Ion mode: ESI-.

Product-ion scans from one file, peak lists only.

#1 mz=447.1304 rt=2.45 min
61.9872: 2.5%, 102.9232: 2.3%, 111.0693: 2.8%, 116.1511: 2.3%, 121.0284: 100.0%, 122.0321: 2.6%, 135.0440: 4.9%, 165.0186: 82.8%, 166.0222: 3.8%, 220.8573: 2.4%, 224.2536: 4.9%, 224.2661: 5.2%, 356.8802: 2.8%

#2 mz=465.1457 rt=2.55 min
78.9579: 100.0%, 220.0494: 5.2%

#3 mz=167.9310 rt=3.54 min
61.9872: 79.0%, 68.9946: 23.4%, 79.9562: 33.0%, 80.9557: 5.5%, 81.9520: 30.4%, 81.9605: 5.2%, 82.0400: 2.0%, 82.9530: 100.0%, 83.0239: 2.5%, 85.0397: 2.6%, 125.0344: 2.1%, 126.0298: 2.7%, 142.0402: 2.7%, 153.0060: 29.1%

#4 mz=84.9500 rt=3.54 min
68.9550: 3.4%, 84.9500: 100.0%

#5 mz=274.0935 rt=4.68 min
58.0285: 2.8%, 61.9871: 18.0%, 71.0126: 7.3%, 89.0233: 100.0%, 100.0391: 2.7%, 142.0501: 3.2%, 274.0933: 5.8%

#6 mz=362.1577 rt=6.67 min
58.0287: 12.1%, 74.0236: 48.0%, 115.0503: 15.1%, 116.9273: 9.8%, 118.0498: 29.1%, 131.0454: 14.8%, 144.0769: 100.0%, 155.0454: 37.8%, 159.1462: 8.9%, 173.0566: 12.6%, 184.8249: 9.0%, 186.0882: 15.7%, 219.9367: 65.4%, 230.0781: 69.6%

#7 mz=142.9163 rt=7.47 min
58.0286: 13.7%, 65.0133: 42.4%, 65.9973: 8.6%, 76.9901: 5.6%, 89.0134: 54.6%, 90.0088: 17.1%, 91.0290: 5.8%, 92.0244: 5.6%, 99.0441: 55.8%, 101.0710: 65.5%, 102.0088: 17.0%, 115.0292: 43.7%, 116.0244: 100.0%, 129.0324: 6.5%

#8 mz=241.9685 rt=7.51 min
52.0216: 50.4%, 65.0134: 83.9%, 67.9138: 50.6%, 78.9176: 100.0%, 82.0400: 55.2%, 91.0290: 58.7%, 106.0398: 72.7%, 120.0559: 59.2%

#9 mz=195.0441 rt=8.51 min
82.0399: 2.4%, 111.0190: 3.0%, 125.0459: 2.1%, 126.0299: 4.3%, 151.0253: 6.8%, 152.0569: 7.2%, 153.0409: 2.8%, 154.0250: 4.9%, 158.8459: 2.3%, 160.8414: 100.0%, 169.0514: 2.3%, 176.8947: 11.4%

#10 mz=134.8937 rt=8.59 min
65.0133: 0.8%, 99.9247: 1.8%, 134.8937: 100.0%

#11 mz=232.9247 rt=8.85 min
65.0133: 8.1%, 65.9973: 5.3%, 81.0445: 2.7%, 82.0399: 14.6%, 83.0239: 4.6%, 105.0449: 2.5%, 106.0399: 5.3%, 121.0397: 4.5%, 134.0348: 2.3%, 147.0668: 2.6%, 214.9139: 100.0%, 215.9134: 7.7%, 219.9805: 9.6%, 232.9245: 59.8%

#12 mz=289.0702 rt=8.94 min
58.0110: 4.2%, 61.9873: 5.8%, 65.0134: 4.8%, 66.0087: 7.4%, 82.0398: 9.2%, 83.0241: 5.4%, 106.0399: 5.8%, 121.0506: 5.8%, 214.9137: 4.8%, 220.8803: 5.0%, 232.9244: 100.0%, 233.9241: 7.3%, 234.9219: 27.1%

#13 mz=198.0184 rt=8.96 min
65.0133: 7.9%, 105.0447: 3.2%, 106.0400: 4.0%, 130.0400: 3.4%, 132.0558: 2.1%, 144.0559: 2.3%, 156.0560: 3.1%, 157.0513: 3.4%, 160.8414: 38.9%, 162.8384: 100.0%, 171.0670: 5.6%

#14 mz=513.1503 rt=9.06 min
82.9178: 74.4%, 102.8968: 71.7%, 150.8472: 80.1%, 191.1575: 75.1%, 229.7395: 83.4%, 282.7878: 100.0%, 293.9839: 80.7%, 395.8749: 81.1%, 432.7213: 87.1%, 450.2523: 81.1%, 477.9615: 90.4%

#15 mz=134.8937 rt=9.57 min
65.0134: 2.4%, 65.9974: 1.2%, 66.0086: 0.5%, 92.0131: 0.8%, 92.0244: 1.0%, 99.9247: 1.4%, 106.0400: 0.7%, 107.0240: 1.2%, 134.8937: 100.0%

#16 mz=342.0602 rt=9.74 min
78.9579: 45.4%, 96.9686: 7.6%, 152.9950: 100.0%, 161.9954: 5.9%, 218.9849: 7.0%, 315.0493: 3.5%

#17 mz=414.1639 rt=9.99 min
59.0126: 6.8%, 71.0127: 17.0%, 85.0284: 12.6%, 89.0233: 5.0%, 95.0129: 6.9%, 113.0234: 39.1%, 138.0412: 4.6%, 150.0664: 4.6%, 164.0571: 25.0%, 177.0775: 8.6%, 178.0620: 8.3%, 219.8763: 6.1%, 220.0838: 100.0%, 221.0871: 4.1%

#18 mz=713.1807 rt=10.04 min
64.9862: 13.1%, 87.0077: 100.0%, 95.0491: 12.8%, 125.0232: 26.9%, 139.0391: 15.7%, 167.0338: 53.0%, 218.1329: 90.4%, 218.1459: 25.2%, 292.7006: 11.8%, 295.0432: 15.7%, 340.9098: 12.7%, 352.6767: 11.8%, 383.7308: 13.3%, 494.1533: 23.7%

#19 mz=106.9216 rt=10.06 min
64.0055: 7.3%, 64.0181: 21.6%, 65.0133: 100.0%, 65.9973: 6.2%, 66.0086: 3.8%, 66.0167: 2.1%, 79.0290: 2.1%

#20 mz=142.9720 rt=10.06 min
65.0134: 31.4%, 70.9449: 20.5%, 72.9419: 50.3%, 89.0134: 40.6%, 90.0087: 15.1%, 91.0290: 5.2%, 99.0441: 16.7%, 99.9247: 100.0%, 102.0086: 18.0%, 103.0294: 4.6%, 114.9196: 5.1%, 115.0290: 24.8%, 116.0244: 77.9%, 129.0324: 5.5%

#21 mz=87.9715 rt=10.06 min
62.0023: 59.6%, 62.0246: 23.6%, 68.9587: 22.6%, 70.9449: 100.0%

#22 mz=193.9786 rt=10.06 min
58.0286: 9.2%, 65.0133: 11.9%, 65.9973: 8.2%, 70.9449: 57.5%, 81.0444: 8.4%, 82.0399: 29.5%, 83.0238: 8.4%, 87.9714: 19.9%, 97.0395: 9.5%, 109.0395: 12.0%, 110.0236: 8.5%, 124.0506: 9.2%, 158.8458: 100.0%, 176.8946: 55.2%

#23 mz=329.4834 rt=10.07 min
70.9448: 100.0%, 72.9419: 50.1%, 74.9141: 5.3%, 87.9714: 51.2%, 89.9685: 35.6%, 94.9240: 12.7%, 116.0035: 5.1%, 123.9483: 29.7%, 125.9453: 21.6%, 140.9749: 9.9%, 142.9717: 11.1%, 246.9335: 5.3%, 277.0851: 6.1%, 296.0870: 5.9%

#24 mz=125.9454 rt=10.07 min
58.0286: 6.0%, 65.0132: 6.9%, 65.9974: 100.0%, 67.0290: 47.1%, 70.9449: 28.0%, 72.9420: 52.4%, 81.0445: 5.9%, 82.0287: 15.8%, 82.0399: 7.8%, 83.0239: 32.2%, 83.0320: 6.0%, 84.0080: 5.2%, 97.0396: 6.0%, 98.0237: 5.2%

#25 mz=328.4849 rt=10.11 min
70.9449: 100.0%, 72.9419: 39.6%, 87.9715: 71.8%, 89.9685: 32.4%, 91.9656: 3.8%, 92.9268: 4.8%, 94.9240: 3.6%, 106.9219: 4.1%, 123.9482: 22.0%, 125.9454: 20.6%, 140.9749: 20.7%, 142.9720: 15.6%, 278.6959: 3.2%, 303.1249: 7.7%

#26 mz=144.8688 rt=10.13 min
64.0181: 3.7%, 65.0134: 7.0%, 77.0134: 9.9%, 81.0447: 3.4%, 84.0443: 3.1%, 85.0396: 4.1%, 105.0447: 4.5%, 109.0397: 6.5%, 118.0400: 100.0%, 119.0241: 6.0%, 119.0433: 3.1%, 127.0503: 9.6%, 128.0343: 3.2%, 144.8688: 18.2%

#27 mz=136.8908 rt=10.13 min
65.0133: 4.3%, 65.9973: 2.2%, 66.0086: 4.0%, 67.0290: 4.6%, 68.0129: 2.1%, 81.0446: 3.0%, 93.0336: 2.6%, 95.0240: 2.7%, 99.9247: 2.1%, 106.0400: 3.4%, 109.0397: 4.8%, 110.0349: 2.1%, 118.0399: 2.3%, 136.8908: 100.0%

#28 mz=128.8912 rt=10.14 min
65.0133: 1.7%, 89.0134: 0.5%, 128.8911: 100.0%

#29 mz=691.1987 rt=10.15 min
87.0076: 100.0%, 116.9274: 6.7%, 121.8542: 4.4%, 125.0233: 5.1%, 220.9454: 32.6%, 272.0771: 5.5%, 377.3343: 5.0%, 439.1671: 4.7%, 494.1518: 26.9%, 494.3181: 4.8%, 513.3643: 4.7%, 526.0462: 4.4%, 647.9314: 4.9%, 654.9420: 4.7%

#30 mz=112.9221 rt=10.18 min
57.0334: 5.6%, 58.0286: 17.0%, 59.0126: 3.0%, 68.0130: 6.6%, 68.9945: 67.7%, 69.0334: 3.2%, 70.0286: 6.3%, 71.0239: 18.5%, 72.0079: 35.8%, 72.9919: 3.1%, 85.0284: 6.4%, 86.0236: 9.5%, 96.0080: 3.0%, 112.9221: 100.0%

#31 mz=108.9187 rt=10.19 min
50.0024: 8.1%, 58.0286: 10.1%, 64.0055: 2.4%, 64.0181: 7.8%, 65.0133: 38.0%, 65.9973: 16.8%, 66.0085: 6.6%, 66.0166: 8.8%, 67.0290: 100.0%, 68.0130: 33.9%, 79.0290: 9.5%, 81.0446: 7.4%, 81.9922: 2.6%, 82.0286: 27.6%

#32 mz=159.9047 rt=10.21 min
61.9872: 100.0%, 65.0133: 45.9%, 65.9973: 12.1%, 66.0086: 11.8%, 90.0087: 11.3%, 91.0290: 28.1%, 106.0400: 50.7%, 118.0400: 26.9%, 119.0478: 13.0%, 132.0558: 44.3%, 133.0398: 29.7%, 133.0510: 47.2%, 134.0350: 15.4%, 159.9047: 45.9%

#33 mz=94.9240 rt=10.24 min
50.0024: 3.2%, 67.0290: 2.2%, 68.0130: 10.9%, 76.9689: 100.0%, 77.9685: 2.1%, 94.9240: 12.6%

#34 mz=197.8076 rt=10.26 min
65.0133: 6.0%, 105.0447: 2.1%, 106.0400: 2.6%, 130.0401: 2.4%, 144.0558: 2.0%, 156.0560: 3.2%, 157.0512: 3.1%, 160.8414: 39.8%, 162.8384: 100.0%, 171.0670: 4.9%, 197.8076: 30.4%

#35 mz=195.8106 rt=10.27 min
79.9562: 2.0%, 158.8460: 2.4%, 160.8414: 100.0%, 176.8947: 6.2%, 195.8106: 22.9%

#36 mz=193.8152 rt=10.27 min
65.0133: 4.3%, 65.9974: 4.0%, 81.0447: 4.6%, 82.0399: 13.3%, 83.0238: 5.3%, 109.0397: 5.3%, 110.0236: 5.9%, 116.9276: 3.9%, 124.0508: 5.1%, 151.0617: 4.5%, 158.8460: 100.0%, 167.0356: 4.2%, 176.8947: 27.1%, 193.8151: 20.1%

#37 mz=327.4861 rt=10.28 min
62.9098: 2.7%, 63.9844: 2.9%, 70.9449: 100.0%, 72.9418: 15.8%, 74.0811: 3.1%, 87.9714: 54.3%, 89.9685: 14.8%, 92.9269: 15.4%, 94.9238: 12.8%, 106.9214: 3.2%, 108.9184: 4.1%, 123.9484: 26.1%, 125.9452: 6.7%, 140.9748: 21.0%

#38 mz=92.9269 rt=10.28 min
50.0024: 9.2%, 64.0055: 5.0%, 65.0133: 100.0%, 65.9973: 23.5%, 66.0086: 4.2%, 66.0167: 4.1%, 66.0337: 3.7%, 74.9896: 2.2%, 92.9269: 6.4%

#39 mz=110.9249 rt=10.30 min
50.0024: 2.9%, 58.0286: 10.8%, 65.0133: 4.8%, 65.9973: 8.0%, 66.0086: 18.0%, 67.0290: 11.9%, 68.0130: 48.0%, 68.0242: 12.6%, 68.0323: 9.3%, 69.0163: 4.0%, 82.0287: 3.8%, 82.0399: 3.7%, 83.0321: 3.9%, 110.9250: 100.0%

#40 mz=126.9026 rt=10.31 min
65.9956: 5.0%, 65.9972: 31.1%, 72.9421: 5.2%, 74.9575: 4.5%, 82.0287: 7.1%, 83.0238: 10.6%, 83.0490: 5.4%, 85.0396: 19.1%, 86.0235: 6.0%, 98.0237: 4.4%, 126.9026: 100.0%

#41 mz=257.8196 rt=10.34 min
65.0133: 11.4%, 65.9973: 7.2%, 81.0446: 6.9%, 82.0399: 16.7%, 83.0239: 7.5%, 92.9268: 3.6%, 106.0399: 11.3%, 116.9276: 17.9%, 121.0510: 6.9%, 134.0350: 4.2%, 136.8908: 12.3%, 219.8452: 50.5%, 220.8450: 4.0%, 221.8422: 100.0%

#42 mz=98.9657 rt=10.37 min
55.0290: 2.7%, 57.0445: 2.9%, 58.0286: 100.0%, 60.9919: 26.4%, 66.0086: 5.4%, 69.0081: 3.5%, 70.0288: 3.8%, 71.0126: 5.0%, 72.9919: 4.4%, 73.9584: 2.6%, 73.9680: 2.6%, 80.0130: 5.3%, 80.9618: 4.5%, 81.0081: 2.7%

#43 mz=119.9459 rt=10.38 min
50.0024: 12.2%, 61.9872: 100.0%, 65.0133: 48.6%, 65.9973: 33.5%, 68.0129: 14.8%, 77.0133: 9.8%, 77.0535: 9.5%, 79.0290: 27.4%, 91.0291: 20.4%, 92.0130: 15.1%, 92.0242: 14.6%, 92.9588: 15.4%, 93.0083: 22.5%, 105.0319: 8.3%

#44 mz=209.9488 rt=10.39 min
61.9872: 100.0%, 65.0133: 3.0%, 132.0558: 2.1%, 156.0559: 4.9%, 183.0671: 8.6%, 209.9488: 7.1%

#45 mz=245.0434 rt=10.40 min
65.0133: 7.9%, 65.9973: 7.8%, 78.9579: 45.7%, 81.0446: 5.6%, 82.0400: 13.1%, 83.0240: 5.7%, 106.0399: 6.0%, 109.0397: 5.2%, 134.0352: 10.2%, 144.0432: 5.6%, 148.0509: 3.1%, 152.9951: 100.0%, 171.0058: 41.5%, 245.0436: 20.8%

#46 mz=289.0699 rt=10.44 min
65.0133: 30.7%, 66.0086: 35.2%, 82.0398: 15.2%, 86.9006: 16.5%, 87.0077: 26.2%, 91.8713: 15.5%, 101.0141: 15.3%, 104.0636: 15.5%, 120.0555: 24.1%, 177.8930: 17.4%, 214.9237: 18.7%, 219.7601: 100.0%, 231.8217: 16.1%, 237.8733: 20.2%

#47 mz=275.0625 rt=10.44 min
59.0126: 12.8%, 61.9872: 16.2%, 65.0133: 17.1%, 82.0399: 29.1%, 101.0084: 17.2%, 106.0399: 19.2%, 116.9276: 35.7%, 131.0190: 51.8%, 141.0162: 85.9%, 153.0159: 33.9%, 173.0300: 100.0%, 183.0267: 14.4%, 220.7414: 44.6%, 275.0625: 48.0%

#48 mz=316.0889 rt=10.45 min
61.9871: 81.7%, 65.0134: 12.0%, 78.9579: 100.0%, 106.0399: 9.1%, 116.0745: 10.9%, 124.0509: 8.6%, 149.8595: 8.8%, 152.9948: 36.8%, 155.0106: 77.9%, 256.9680: 8.7%, 262.0690: 10.7%

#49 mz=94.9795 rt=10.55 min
50.0024: 2.5%, 68.0130: 10.3%, 76.9689: 100.0%, 77.9685: 3.2%, 94.9795: 34.3%

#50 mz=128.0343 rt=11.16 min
57.0333: 1.1%, 58.0285: 3.7%, 59.0125: 0.9%, 60.0079: 1.0%, 79.9562: 38.6%, 85.0283: 1.4%, 85.0395: 2.8%, 86.0235: 6.0%, 87.0549: 1.1%, 102.0211: 0.8%, 128.0314: 100.0%

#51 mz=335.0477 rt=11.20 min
61.9871: 38.1%, 65.0133: 10.6%, 78.9579: 12.6%, 87.0076: 11.9%, 105.0183: 14.4%, 106.0400: 10.6%, 141.0034: 8.5%, 144.9984: 100.0%, 171.0141: 9.8%, 187.0095: 92.0%, 191.9505: 10.4%, 194.1057: 9.0%, 204.0995: 8.2%, 213.9123: 8.5%

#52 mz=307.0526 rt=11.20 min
61.9872: 15.0%, 66.0086: 5.0%, 91.0213: 5.3%, 101.0084: 11.3%, 105.0183: 10.9%, 106.0400: 11.8%, 126.9878: 11.9%, 130.0404: 6.1%, 141.0037: 13.1%, 144.9985: 74.8%, 171.0142: 6.0%, 187.0094: 100.0%, 188.0111: 6.2%, 217.7639: 35.4%

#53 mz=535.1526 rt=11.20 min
59.0127: 15.8%, 71.0126: 18.3%, 73.0281: 10.5%, 87.0076: 64.3%, 89.0234: 14.2%, 101.0232: 13.2%, 131.0350: 10.4%, 219.8904: 72.8%, 267.0723: 100.0%, 324.9551: 9.8%, 346.7292: 10.0%, 350.1318: 9.4%, 351.7229: 10.4%, 506.0792: 9.5%

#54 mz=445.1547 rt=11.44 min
114.0221: 5.3%, 168.0146: 6.4%, 210.8416: 4.5%, 219.1334: 37.9%, 219.1465: 10.0%, 223.0209: 100.0%, 224.0214: 6.7%, 240.0473: 19.8%, 241.0317: 5.8%, 279.0475: 23.3%, 281.7311: 6.0%, 322.7859: 5.3%, 379.8700: 5.1%

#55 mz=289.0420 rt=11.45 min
74.0236: 30.5%, 75.0076: 23.0%, 101.0083: 20.1%, 105.0182: 100.0%, 126.9876: 19.5%, 128.0344: 18.7%, 139.0004: 26.0%, 144.9985: 71.2%, 157.0112: 16.8%, 159.0767: 20.4%, 166.9957: 31.8%, 187.0095: 77.9%, 197.0063: 23.1%, 219.7639: 22.0%

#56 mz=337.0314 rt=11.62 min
73.0284: 6.9%, 78.9579: 100.0%, 101.0234: 7.0%, 115.9197: 3.0%, 136.9484: 2.4%, 152.9949: 20.0%, 174.9771: 13.4%, 178.9595: 5.1%, 192.9754: 3.2%, 218.1413: 16.0%

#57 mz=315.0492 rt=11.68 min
78.9579: 100.0%, 96.9685: 7.1%, 134.9844: 2.2%, 152.9951: 95.8%, 153.9985: 2.0%, 215.1102: 2.6%

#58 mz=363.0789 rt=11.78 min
59.0126: 22.6%, 71.0127: 39.8%, 83.0103: 23.4%, 101.0083: 16.9%, 101.0233: 43.0%, 113.0234: 58.8%, 141.0035: 72.5%, 141.0160: 100.0%, 153.0038: 23.5%, 153.0160: 55.7%, 183.0144: 25.0%, 183.0268: 66.6%, 195.0146: 60.4%, 243.0361: 33.3%

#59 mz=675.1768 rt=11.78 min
78.9579: 22.9%, 96.9684: 2.4%, 152.9950: 100.0%, 315.0490: 12.7%

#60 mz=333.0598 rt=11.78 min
78.9579: 56.7%, 96.9685: 4.8%, 152.9950: 100.0%

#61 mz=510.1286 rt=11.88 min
100.0392: 5.1%, 168.0271: 100.0%, 169.0305: 2.7%, 186.0253: 16.6%, 228.0363: 23.7%, 229.0380: 2.3%, 240.0364: 3.2%, 243.0363: 4.6%

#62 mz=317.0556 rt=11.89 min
71.0126: 8.8%, 78.9579: 28.2%, 80.9641: 81.9%, 94.9797: 27.7%, 125.0234: 10.9%, 146.0450: 9.3%, 148.9906: 11.6%, 152.9853: 17.8%, 152.9948: 14.5%, 164.9856: 29.0%, 187.0265: 10.4%, 188.0226: 18.7%, 225.0073: 57.9%, 317.0548: 100.0%

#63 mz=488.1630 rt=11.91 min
102.0550: 33.6%, 128.0343: 35.3%, 146.0450: 100.0%, 147.0484: 2.7%

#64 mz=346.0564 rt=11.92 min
78.9579: 100.0%, 96.9686: 31.6%, 134.0463: 7.7%, 150.9795: 2.2%

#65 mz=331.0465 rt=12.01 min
78.9579: 11.4%, 102.0550: 19.9%, 106.0401: 3.1%, 128.0344: 30.1%, 146.0450: 65.1%, 150.9792: 6.9%, 152.9951: 13.8%, 183.9921: 11.4%, 202.0031: 100.0%, 269.0461: 19.5%, 295.0251: 3.1%, 313.0357: 34.5%, 314.0199: 8.3%, 331.0468: 15.7%

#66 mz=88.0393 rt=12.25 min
59.0126: 10.5%, 62.0024: 14.8%, 71.0126: 1.0%, 77.9974: 1.1%, 88.0393: 100.0%

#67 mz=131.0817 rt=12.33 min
65.0133: 4.5%, 67.0290: 5.5%, 71.0127: 13.0%, 88.0393: 100.0%, 89.0134: 5.1%, 91.0291: 9.0%, 105.0447: 2.5%, 114.0186: 5.6%, 115.0027: 23.5%

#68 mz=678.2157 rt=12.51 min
78.9579: 100.0%, 96.9685: 54.2%, 138.9792: 4.9%, 322.0446: 6.9%

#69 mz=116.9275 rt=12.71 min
64.0181: 1.0%, 65.0133: 1.4%, 73.0283: 4.2%, 77.0134: 0.5%, 89.0134: 1.6%, 90.0087: 5.4%, 91.0289: 0.6%, 99.9247: 17.3%, 100.9249: 1.2%, 116.9275: 100.0%

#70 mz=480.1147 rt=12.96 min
78.9579: 41.0%, 96.9685: 100.0%, 217.3155: 3.8%

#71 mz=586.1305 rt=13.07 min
61.9872: 2.7%, 78.9579: 100.0%, 84.0496: 2.3%, 96.9685: 48.2%, 138.9791: 3.3%, 199.1392: 2.6%, 200.8087: 2.4%, 274.7719: 2.7%, 322.0451: 4.7%, 342.2369: 2.3%, 348.4171: 2.2%, 383.0505: 2.5%, 411.0777: 2.4%, 511.3493: 2.3%

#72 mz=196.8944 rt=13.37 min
65.0134: 3.8%, 96.9590: 8.2%, 98.9548: 5.9%, 116.9275: 100.0%, 117.9276: 7.4%, 169.0513: 2.1%, 171.0670: 2.1%

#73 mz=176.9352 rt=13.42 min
78.9579: 100.0%, 158.9246: 21.7%, 176.9353: 12.9%

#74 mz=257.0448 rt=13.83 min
65.0132: 2.3%, 78.9578: 100.0%, 82.0398: 2.6%, 96.9684: 2.6%, 106.0399: 2.4%, 116.9849: 3.6%, 120.0558: 2.2%, 177.0063: 9.8%, 221.7821: 3.3%, 238.8975: 2.3%

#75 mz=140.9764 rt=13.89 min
65.0133: 4.0%, 78.9579: 5.7%, 79.9562: 28.0%, 82.0399: 6.1%, 83.0238: 6.0%, 95.9830: 100.0%, 97.0396: 3.6%, 98.0348: 2.8%, 99.0189: 4.3%, 99.0552: 10.4%, 114.0087: 13.8%, 115.0291: 11.0%, 140.9764: 32.1%

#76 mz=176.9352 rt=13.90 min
78.9579: 100.0%, 158.9246: 21.8%, 176.9353: 12.5%

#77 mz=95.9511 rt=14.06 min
76.9688: 3.6%, 79.9562: 100.0%, 95.9514: 5.1%

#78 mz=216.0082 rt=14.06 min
96.9590: 100.0%, 109.0397: 7.0%, 136.9391: 32.1%

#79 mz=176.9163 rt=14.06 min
80.9640: 2.2%, 82.0399: 2.0%, 96.9590: 100.0%, 97.0396: 45.5%, 105.9594: 2.2%, 106.0399: 2.2%

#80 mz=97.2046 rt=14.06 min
79.9562: 100.0%

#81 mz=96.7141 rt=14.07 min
79.9562: 100.0%

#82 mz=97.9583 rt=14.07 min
78.9579: 100.0%

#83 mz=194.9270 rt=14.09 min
96.9590: 100.0%

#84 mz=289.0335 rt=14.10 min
78.9579: 20.5%, 96.9685: 100.0%, 138.9793: 4.0%, 199.0008: 2.2%

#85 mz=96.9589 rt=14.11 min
79.9562: 3.6%, 96.9590: 100.0%

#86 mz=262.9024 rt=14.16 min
58.0286: 5.2%, 61.9871: 16.6%, 65.0133: 17.3%, 66.0086: 5.1%, 96.9589: 52.4%, 106.0400: 7.9%, 136.9392: 76.5%, 179.8819: 38.0%, 180.8822: 18.8%, 181.8784: 35.7%, 182.8778: 15.2%, 216.8965: 100.0%, 217.8968: 5.5%, 221.1019: 21.8%

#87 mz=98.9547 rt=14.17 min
58.0286: 0.5%, 81.9520: 3.1%, 98.9548: 100.0%

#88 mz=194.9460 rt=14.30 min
78.9579: 20.9%, 96.9685: 100.0%, 158.9246: 2.8%, 176.9353: 3.0%

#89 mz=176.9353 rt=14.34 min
78.9579: 100.0%, 158.9246: 22.2%, 176.9353: 13.3%

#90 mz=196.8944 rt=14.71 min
65.0134: 2.5%, 96.9590: 53.0%, 97.9584: 3.7%, 98.9548: 41.4%, 98.9631: 7.7%, 116.9275: 100.0%, 117.9277: 8.0%

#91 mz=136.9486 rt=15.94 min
65.0134: 3.8%, 66.0086: 4.0%, 67.0290: 8.7%, 68.0130: 3.1%, 78.9579: 100.0%, 81.0446: 4.4%, 95.0239: 3.8%, 96.0317: 3.5%, 96.0555: 3.3%, 106.0400: 3.4%, 109.0396: 7.0%, 110.0348: 2.5%, 118.0400: 4.1%, 136.9486: 56.2%
